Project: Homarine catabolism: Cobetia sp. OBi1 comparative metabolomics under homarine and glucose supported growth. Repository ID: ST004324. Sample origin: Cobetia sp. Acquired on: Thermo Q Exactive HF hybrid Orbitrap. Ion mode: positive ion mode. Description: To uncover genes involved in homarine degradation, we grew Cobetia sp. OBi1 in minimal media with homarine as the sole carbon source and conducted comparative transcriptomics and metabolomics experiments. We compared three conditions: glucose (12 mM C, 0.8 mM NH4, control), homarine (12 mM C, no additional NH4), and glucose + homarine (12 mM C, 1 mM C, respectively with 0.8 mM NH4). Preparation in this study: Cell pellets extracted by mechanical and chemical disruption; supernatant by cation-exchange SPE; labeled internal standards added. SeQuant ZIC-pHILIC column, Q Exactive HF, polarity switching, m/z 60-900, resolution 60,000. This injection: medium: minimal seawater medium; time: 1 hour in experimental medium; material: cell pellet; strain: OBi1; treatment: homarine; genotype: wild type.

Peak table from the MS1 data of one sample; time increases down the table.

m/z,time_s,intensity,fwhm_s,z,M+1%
415.558,585,2.1e4,13,-,-
100.051,585,1.0e4,11,-,-
313.546,586,8.9e4,16,-,-
871.079,586,8.5e4,18,-,-
392.052,586,8.4e4,26,-,-
550.563,586,5.3e4,33,-,-
579.558,586,3.8e4,12,1,56
340.547,586,2.1e4,9,-,-
421.049,586,1.8e4,7,-,-
176.128,586,1.7e4,11,-,-
444.557,586,1.3e4,11,-,-
443.058,587,7.2e4,15,-,-
472.556,587,6.9e4,11,-,-
605.563,587,3.9e4,13,-,-
397.045,587,3.9e4,26,-,-
877.069,587,3.5e4,13,-,-
390.055,587,3.1e4,18,-,-
717.561,587,2.9e4,9,-,-
603.565,587,2.0e4,7,-,-
733.996,587,1.9e4,8,-,-
210.197,587,1.6e4,13,-,-
396.046,587,1.6e4,6,-,-
346.039,587,1.5e4,6,-,-
230.140,587,1.3e4,9,-,-
226.054,587,1.3e4,9,-,-
528.552,587,1.2e4,8,-,-
610.056,588,9.1e4,15,-,-
366.549,588,8.6e4,16,-,-
416.557,588,8.4e4,14,-,-
449.049,588,8.4e4,10,-,-
289.041,588,6.2e4,35,-,-
815.079,588,5.2e4,22,-,-
471.557,588,5.0e4,6,-,-
473.554,588,4.7e4,21,-,-
578.559,588,4.2e4,5,-,-
422.548,588,4.0e4,22,-,-
474.553,588,3.9e4,11,-,-
343.042,588,2.8e4,12,-,-
419.053,588,2.3e4,11,-,-
874.573,588,2.2e4,12,-,-
446.553,588,1.9e4,15,-,-
183.996,588,1.8e4,11,-,-
709.572,588,1.6e4,10,-,-
502.052,588,1.4e4,13,-,-
762.099,588,1.3e4,8,-,-
820.072,588,1.3e4,5,-,-
61.068,588,1.3e4,16,-,-
95.050,588,1.3e4,5,-,-
193.002,588,1.2e4,8,-,-
247.167,588,1.1e4,13,-,-
738.574,589,2.1e4,8,-,-
741.099,589,2.0e4,18,-,-
391.285,589,1.5e4,13,-,-
116.144,589,1.3e4,11,-,-
315.543,589,1.2e4,4,-,-
420.333,589,1.2e4,10,-,-
176.140,589,1.1e4,7,-,-
212.212,589,1.0e4,7,-,-
664.059,590,3.4e4,15,-,-
232.120,590,2.5e4,12,-,-
604.564,590,2.4e4,18,-,-
362.555,590,1.7e4,11,-,-
123.079,590,1.2e4,6,-,-
745.092,590,1.1e4,7,-,-
93.045,591,2.4e4,22,-,-
582.557,591,1.7e4,8,-,-
142.123,591,1.6e4,8,-,-
129.103,591,1.4e4,14,-,-
666.055,591,1.2e4,9,-,-
95.086,591,1.0e4,12,-,-
145.097,591,9.9e3,5,-,-
161.137,592,2.0e4,9,-,-
182.034,592,1.6e4,9,-,-
140.127,593,1.4e4,14,-,-
97.085,594,2.1e4,17,-,-
714.030,595,3.2e4,6,-,-
96.056,596,5.3e4,13,-,-
173.021,596,4.7e4,9,-,-
69.045,596,4.3e4,13,-,-
86.097,596,3.7e4,45,-,-
73.040,596,3.1e4,5,-,-
120.056,596,3.0e4,13,-,-
292.116,596,2.4e4,6,-,-
242.223,596,2.2e4,10,-,-
105.045,597,4.3e4,32,-,-
141.102,597,3.4e4,13,-,-
111.066,597,3.3e4,17,-,-
71.069,597,2.7e4,4,-,-
82.066,597,2.7e4,13,-,-
138.066,597,2.4e4,20,-,-
125.082,597,2.4e4,14,-,-
291.022,598,7.3e4,9,-,-
101.108,598,3.2e4,86,-,-
139.087,598,2.4e4,9,-,-
145.063,599,5.5e4,5,-,-
93.022,599,4.8e4,74,-,-
143.154,599,4.8e4,100,-,-
474.073,599,4.1e4,8,-,-
227.431,599,3.7e4,17,-,-
405.066,599,2.9e4,8,-,-
200.033,599,8.6e4,9,-,-
117.114,599,6.4e4,9,-,-
172.061,599,6.1e4,11,-,-
452.091,599,5.4e4,7,-,-
689.245,599,5.2e4,6,-,-
126.055,599,4.3e4,11,-,-
345.115,599,2.9e4,9,-,-
140.127,599,2.8e4,10,-,-
91.042,599,1.8e4,6,-,-
528.178,600,8.6e4,7,-,-
573.126,600,7.5e4,7,-,-
99.058,600,7.4e4,10,-,-
162.228,600,6.8e4,10,-,-
222.014,600,6.5e4,12,-,-
667.265,600,5.1e4,5,-,-
178.123,600,4.8e4,37,-,-
61.049,600,4.7e4,48,-,-
162.129,600,4.5e4,9,-,-
112.076,600,4.2e4,37,-,-
383.083,600,3.9e4,7,-,-
178.073,600,3.5e4,12,-,-
711.227,600,3.5e4,7,-,-
68.050,600,3.2e4,12,-,-
417.128,600,3.1e4,12,-,-
251.992,600,2.8e4,17,-,-
93.041,600,2.7e4,38,-,-
91.055,600,2.4e4,50,-,-
434.039,600,2.4e4,11,-,-
139.050,600,2.0e4,32,-,-
153.090,601,7.8e4,39,-,-
172.117,601,6.9e4,23,-,-
184.181,601,3.9e4,72,-,-
265.025,601,3.5e4,6,-,-
347.017,601,3.1e4,6,-,-
241.155,601,3.1e4,7,-,-
345.095,601,2.9e4,11,-,-
104.037,601,2.2e4,8,-,-
262.036,602,4.7e4,6,-,-
515.005,602,3.6e4,5,-,-
135.048,602,3.6e4,41,-,-
187.144,602,3.3e4,20,-,-
109.102,602,1.6e4,8,-,-
125.082,603,3.0e4,12,-,-
297.050,603,2.7e4,4,-,-
66.035,603,2.5e4,5,-,-
97.085,603,2.0e4,56,-,-
61.062,603,1.6e4,9,-,-
250.051,604,5.2e4,39,-,-
171.092,604,4.5e4,35,-,-
411.073,604,2.7e4,11,-,-
131.082,605,5.4e4,15,-,-
125.108,605,3.3e4,24,-,-
67.042,605,1.4e4,10,-,-
398.995,606,3.3e4,27,-,-
153.074,606,3.1e4,31,-,-
136.076,606,1.2e4,5,-,-
128.082,606,1.1e4,18,-,-
355.935,607,7.7e4,101,-,-
368.099,607,5.2e4,44,-,-
228.022,607,3.5e4,7,-,-
263.999,607,2.8e4,8,-,-
134.081,607,2.2e4,13,-,-
380.005,607,2.1e4,5,-,-
386.104,607,1.3e4,5,-,-
196.108,608,3.2e4,55,-,-
320.182,608,1.3e4,6,-,-
456.884,608,1.1e4,28,-,-
810.134,609,3.6e4,24,1,39
106.053,609,3.3e4,7,-,-
275.124,609,3.1e4,9,-,-
111.067,609,2.9e4,29,-,-
292.036,609,2.1e4,28,-,-
834.123,609,2.0e4,22,-,-
121.975,609,1.2e4,31,-,-
182.033,609,1.2e4,27,-,-
108.069,609,1.1e4,41,-,-
186.186,609,9.0e3,5,-,-
96.922,610,2.6e4,31,-,-
247.166,610,1.3e4,25,-,-
297.106,610,1.3e4,8,-,-
204.107,610,9.2e3,9,-,-
164.030,611,5.1e4,10,-,-
198.043,611,1.6e4,8,-,-
132.056,611,1.0e4,34,-,-
98.919,611,8.7e3,25,-,-
205.069,612,1.6e4,12,-,-
171.186,612,1.1e4,29,-,-
158.986,612,9.5e3,23,-,-
401.888,612,9.4e3,25,-,-
155.054,612,9.3e3,24,-,-
182.068,612,8.5e3,7,-,-
129.041,613,2.8e4,15,-,-
233.063,613,2.2e4,13,-,-
155.087,613,1.6e4,32,-,-
233.112,613,1.3e4,33,-,-
198.149,613,7.9e3,6,-,-
148.097,614,4.7e4,11,-,-
147.074,614,3.8e4,15,-,-
82.946,614,3.6e4,32,-,-
354.052,614,2.2e4,39,-,-
